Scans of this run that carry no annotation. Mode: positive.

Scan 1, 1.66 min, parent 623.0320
mz:289.9452, rel:9
mz:331.9538, rel:15
mz:351.9630, rel:10
mz:393.9721, rel:24
mz:413.9766, rel:17
mz:415.9712, rel:13
mz:455.9895, rel:20
mz:457.9837, rel:7
mz:475.9951, rel:24
mz:477.9885, rel:41
mz:540.0057, rel:100
mz:541.0095, rel:12
mz:558.0147, rel:30
mz:623.0323, rel:89

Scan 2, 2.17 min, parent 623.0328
mz:331.9519, rel:12
mz:351.9617, rel:10
mz:353.9543, rel:7
mz:393.9700, rel:23
mz:413.9752, rel:18
mz:415.9703, rel:15
mz:455.9898, rel:19
mz:457.9827, rel:8
mz:475.9949, rel:23
mz:477.9903, rel:41
mz:540.0065, rel:100
mz:541.0109, rel:15
mz:558.0176, rel:33
mz:623.0317, rel:89

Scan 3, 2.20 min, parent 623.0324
mz:289.9433, rel:7
mz:331.9542, rel:12
mz:351.9610, rel:9
mz:393.9723, rel:24
mz:413.9750, rel:16
mz:415.9739, rel:16
mz:455.9879, rel:20
mz:457.9839, rel:7
mz:475.9922, rel:22
mz:477.9901, rel:38
mz:540.0077, rel:100
mz:541.0102, rel:11
mz:558.0181, rel:33
mz:623.0333, rel:87

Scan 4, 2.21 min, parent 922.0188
mz:565.9861, rel:3
mz:622.5842, rel:2
mz:624.6338, rel:2
mz:658.4100, rel:2
mz:843.9783, rel:2
mz:922.0199, rel:100

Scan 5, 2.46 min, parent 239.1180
mz:104.1166, rel:6
mz:154.0678, rel:12
mz:167.0719, rel:12
mz:168.0507, rel:7
mz:168.0908, rel:8
mz:181.0915, rel:9
mz:183.1017, rel:7
mz:193.0844, rel:7
mz:194.0993, rel:7
mz:196.0823, rel:7
mz:210.0878, rel:6
mz:211.1247, rel:31
mz:222.1030, rel:8
mz:239.1215, rel:100

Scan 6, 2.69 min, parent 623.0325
mz:289.9437, rel:10
mz:331.9573, rel:10
mz:351.9633, rel:12
mz:393.9711, rel:23
mz:413.9776, rel:17
mz:415.9714, rel:14
mz:455.9871, rel:22
mz:457.9832, rel:7
mz:475.9933, rel:27
mz:477.9904, rel:40
mz:540.0063, rel:100
mz:541.0093, rel:13
mz:558.0193, rel:34
mz:623.0303, rel:91

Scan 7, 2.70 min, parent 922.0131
mz:190.1421, rel:3
mz:301.0155, rel:3
mz:301.0758, rel:27
mz:302.0728, rel:9
mz:303.0766, rel:5
mz:332.1487, rel:3
mz:460.2456, rel:3
mz:519.2262, rel:3
mz:643.3430, rel:3
mz:644.0074, rel:4
mz:677.9747, rel:3
mz:922.0089, rel:100

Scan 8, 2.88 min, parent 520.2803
mz:120.0872, rel:29
mz:143.0999, rel:5
mz:143.1234, rel:24
mz:171.1119, rel:14
mz:203.0558, rel:5
mz:203.1054, rel:100
mz:204.1082, rel:13
mz:217.1373, rel:8
mz:229.1480, rel:5
mz:245.1277, rel:9
mz:245.1624, rel:4
mz:341.1407, rel:4
mz:350.1136, rel:4
mz:350.1711, rel:7

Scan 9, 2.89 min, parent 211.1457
mz:98.0647, rel:27
mz:110.0668, rel:8
mz:114.0947, rel:27
mz:121.0880, rel:7
mz:122.0847, rel:5
mz:127.0918, rel:8
mz:138.1307, rel:40
mz:139.1325, rel:6
mz:153.0657, rel:13
mz:154.0768, rel:32
mz:155.1560, rel:9
mz:183.1529, rel:40
mz:194.1196, rel:8
mz:211.1447, rel:100

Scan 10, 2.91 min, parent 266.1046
mz:101.0327, rel:8
mz:103.0597, rel:13
mz:120.0859, rel:100
mz:121.0935, rel:13
mz:131.0526, rel:10
mz:146.0688, rel:11
mz:156.0838, rel:6
mz:174.0933, rel:6
mz:184.0875, rel:7
mz:190.9621, rel:6
mz:202.0896, rel:43
mz:203.0943, rel:6
mz:205.1038, rel:6
mz:256.0878, rel:7

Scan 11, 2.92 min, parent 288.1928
mz:122.0818, rel:64
mz:123.1229, rel:59
mz:131.0826, rel:58
mz:147.0742, rel:58
mz:153.0750, rel:58
mz:158.0631, rel:74
mz:160.0828, rel:62
mz:181.0867, rel:61
mz:182.0953, rel:73
mz:191.0280, rel:72
mz:200.1250, rel:100
mz:202.1445, rel:79
mz:253.1328, rel:66
mz:256.1115, rel:86

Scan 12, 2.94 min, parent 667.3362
mz:187.1183, rel:8
mz:198.0854, rel:8
mz:213.0901, rel:9
mz:230.1182, rel:100
mz:231.1073, rel:9
mz:235.1150, rel:9
mz:297.1131, rel:16
mz:297.1578, rel:30
mz:325.1524, rel:39
mz:343.1801, rel:11
mz:343.2075, rel:8
mz:621.9806, rel:16
mz:622.0312, rel:60
mz:623.0389, rel:12

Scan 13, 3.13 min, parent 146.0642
mz:107.0578, rel:5
mz:117.0625, rel:83
mz:118.0148, rel:5
mz:118.0698, rel:100
mz:119.0740, rel:21

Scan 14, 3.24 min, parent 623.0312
mz:289.9440, rel:8
mz:331.9535, rel:15
mz:351.9600, rel:9
mz:393.9689, rel:23
mz:413.9777, rel:14
mz:415.9716, rel:13
mz:455.9874, rel:20
mz:457.9795, rel:7
mz:475.9917, rel:22
mz:477.9893, rel:39
mz:540.0051, rel:100
mz:541.0085, rel:12
mz:558.0162, rel:34
mz:623.0309, rel:92

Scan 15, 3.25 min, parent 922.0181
mz:186.0868, rel:3
mz:229.1504, rel:4
mz:233.1331, rel:3
mz:246.1242, rel:3
mz:281.1304, rel:2
mz:302.1322, rel:4
mz:393.1794, rel:3
mz:485.1548, rel:3
mz:519.3725, rel:2
mz:789.9856, rel:3
mz:824.3172, rel:4
mz:844.6469, rel:3
mz:919.3951, rel:2
mz:922.0142, rel:100

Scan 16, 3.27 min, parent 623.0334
mz:287.9502, rel:7
mz:289.9436, rel:7
mz:331.9526, rel:11
mz:351.9612, rel:11
mz:393.9695, rel:26
mz:413.9783, rel:16
mz:415.9729, rel:16
mz:455.9872, rel:22
mz:475.9964, rel:27
mz:477.9886, rel:39
mz:540.0073, rel:100
mz:541.0045, rel:13
mz:558.0159, rel:36
mz:623.0322, rel:96

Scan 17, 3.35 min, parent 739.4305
mz:172.1134, rel:19
mz:183.1516, rel:26
mz:211.1420, rel:12
mz:217.1212, rel:100
mz:226.1590, rel:14
mz:254.1486, rel:32
mz:311.1490, rel:13
mz:409.2040, rel:25
mz:410.2368, rel:21
mz:411.2379, rel:14
mz:470.2626, rel:25
mz:495.2809, rel:13
mz:496.3347, rel:12
mz:523.3082, rel:16

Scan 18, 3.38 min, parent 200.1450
mz:104.0508, rel:2
mz:143.0781, rel:4
mz:145.0835, rel:3
mz:156.1752, rel:2
mz:157.0925, rel:6
mz:158.0667, rel:3
mz:170.0981, rel:79
mz:171.1071, rel:39
mz:172.0939, rel:2
mz:172.1088, rel:3
mz:174.0966, rel:6
mz:175.0672, rel:7
mz:177.0521, rel:3
mz:200.1450, rel:100

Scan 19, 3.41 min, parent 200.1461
mz:104.0598, rel:2
mz:130.0744, rel:3
mz:143.0786, rel:6
mz:157.0932, rel:12
mz:158.0618, rel:2
mz:158.0979, rel:4
mz:168.0822, rel:3
mz:170.0997, rel:84
mz:171.1053, rel:39
mz:172.1074, rel:8
mz:174.0915, rel:2
mz:175.0670, rel:8
mz:184.1192, rel:5
mz:200.1455, rel:100

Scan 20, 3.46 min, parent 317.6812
mz:108.0164, rel:16
mz:112.0580, rel:7
mz:125.9959, rel:10
mz:126.0263, rel:100
mz:127.0229, rel:10
mz:128.0246, rel:11
mz:138.0600, rel:9
mz:185.0625, rel:6
mz:186.1331, rel:8
mz:194.1545, rel:7
mz:211.1514, rel:7
mz:242.0834, rel:10
mz:255.1679, rel:9
mz:271.2218, rel:9

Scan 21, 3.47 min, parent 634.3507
mz:447.3376, rel:25
mz:448.3411, rel:11
mz:465.3513, rel:34
mz:491.3133, rel:18
mz:492.3335, rel:8
mz:509.3401, rel:25
mz:572.3528, rel:36
mz:588.3510, rel:9
mz:590.3657, rel:100
mz:591.3608, rel:31
mz:592.3715, rel:11
mz:616.3485, rel:30
mz:617.3405, rel:9
mz:634.3492, rel:79

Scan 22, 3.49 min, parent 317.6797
mz:126.0265, rel:100
mz:127.0272, rel:8
mz:155.0761, rel:7
mz:155.1174, rel:6
mz:169.1283, rel:8
mz:194.1486, rel:8
mz:201.0712, rel:6
mz:244.0645, rel:6
mz:255.1540, rel:12
mz:255.1768, rel:8
mz:256.1808, rel:12
mz:272.0910, rel:8
mz:273.1406, rel:9
mz:312.1677, rel:8

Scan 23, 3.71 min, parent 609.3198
mz:114.0570, rel:9
mz:430.2412, rel:7
mz:448.2591, rel:6
mz:448.2937, rel:9
mz:466.2964, rel:23
mz:467.2938, rel:11
mz:484.3030, rel:78
mz:485.3094, rel:25
mz:486.3208, rel:6
mz:573.3047, rel:9
mz:591.3080, rel:32
mz:592.3115, rel:10
mz:607.3007, rel:24
mz:609.3197, rel:100

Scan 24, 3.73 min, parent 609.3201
mz:114.0599, rel:48
mz:430.2773, rel:13
mz:448.2905, rel:15
mz:466.2948, rel:23
mz:467.2947, rel:12
mz:484.3046, rel:75
mz:485.3122, rel:27
mz:486.3168, rel:15
mz:573.3104, rel:9
mz:591.3117, rel:31
mz:592.2919, rel:10
mz:593.3313, rel:9
mz:607.3051, rel:28
mz:609.3219, rel:100

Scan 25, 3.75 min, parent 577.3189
mz:120.0890, rel:29
mz:126.0243, rel:33
mz:136.0757, rel:33
mz:159.1297, rel:40
mz:433.2788, rel:77
mz:452.3057, rel:72
mz:453.3051, rel:65
mz:454.2931, rel:100
mz:491.2904, rel:31
mz:535.2725, rel:66
mz:558.2743, rel:33
mz:559.2880, rel:42
mz:575.2881, rel:29
mz:575.3303, rel:43

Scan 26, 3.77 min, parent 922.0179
mz:302.0615, rel:3
mz:308.0722, rel:3
mz:341.1285, rel:3
mz:343.1995, rel:3
mz:431.9236, rel:4
mz:539.1895, rel:3
mz:549.3292, rel:3
mz:646.2933, rel:3
mz:789.9879, rel:3
mz:860.9297, rel:3
mz:863.4410, rel:3
mz:911.4137, rel:3
mz:922.0173, rel:100

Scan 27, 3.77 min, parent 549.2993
mz:126.0297, rel:6
mz:208.0605, rel:6
mz:388.2627, rel:31
mz:389.2672, rel:10
mz:406.2738, rel:88
mz:407.2784, rel:19
mz:424.2845, rel:100
mz:425.2870, rel:34
mz:460.2519, rel:5
mz:478.2719, rel:5
mz:513.2721, rel:7
mz:531.2880, rel:35
mz:532.2880, rel:15
mz:549.2991, rel:50

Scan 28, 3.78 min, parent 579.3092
mz:234.1509, rel:5
mz:433.2856, rel:4
mz:450.3020, rel:24
mz:451.2026, rel:7
mz:451.2976, rel:35
mz:452.3116, rel:13
mz:453.3076, rel:5
mz:454.3186, rel:4
mz:575.2792, rel:6
mz:575.3143, rel:5
mz:576.1529, rel:6
mz:576.3146, rel:100
mz:577.1995, rel:5
mz:577.3165, rel:71

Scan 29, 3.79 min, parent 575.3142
mz:217.1599, rel:1
mz:229.1512, rel:2
mz:233.1456, rel:1
mz:234.1506, rel:2
mz:434.2779, rel:1
mz:434.3142, rel:1
mz:449.3121, rel:2
mz:450.2028, rel:2
mz:450.2987, rel:26
mz:451.3035, rel:8
mz:452.3085, rel:6
mz:453.3148, rel:2
mz:559.3235, rel:1
mz:575.3123, rel:100

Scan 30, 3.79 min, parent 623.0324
mz:289.9440, rel:6
mz:331.9536, rel:11
mz:351.9604, rel:9
mz:393.9710, rel:21
mz:413.9740, rel:14
mz:415.9735, rel:15
mz:455.9884, rel:20
mz:457.9759, rel:6
mz:475.9893, rel:17
mz:477.9890, rel:38
mz:540.0056, rel:100
mz:541.0109, rel:12
mz:558.0186, rel:36
mz:623.0304, rel:96

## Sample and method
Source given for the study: animalia
Acquired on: maXis
Preparation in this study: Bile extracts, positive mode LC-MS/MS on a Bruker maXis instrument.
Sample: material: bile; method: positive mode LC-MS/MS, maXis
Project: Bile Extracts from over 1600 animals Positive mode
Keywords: Bile Acids, Animals, Bile Salts
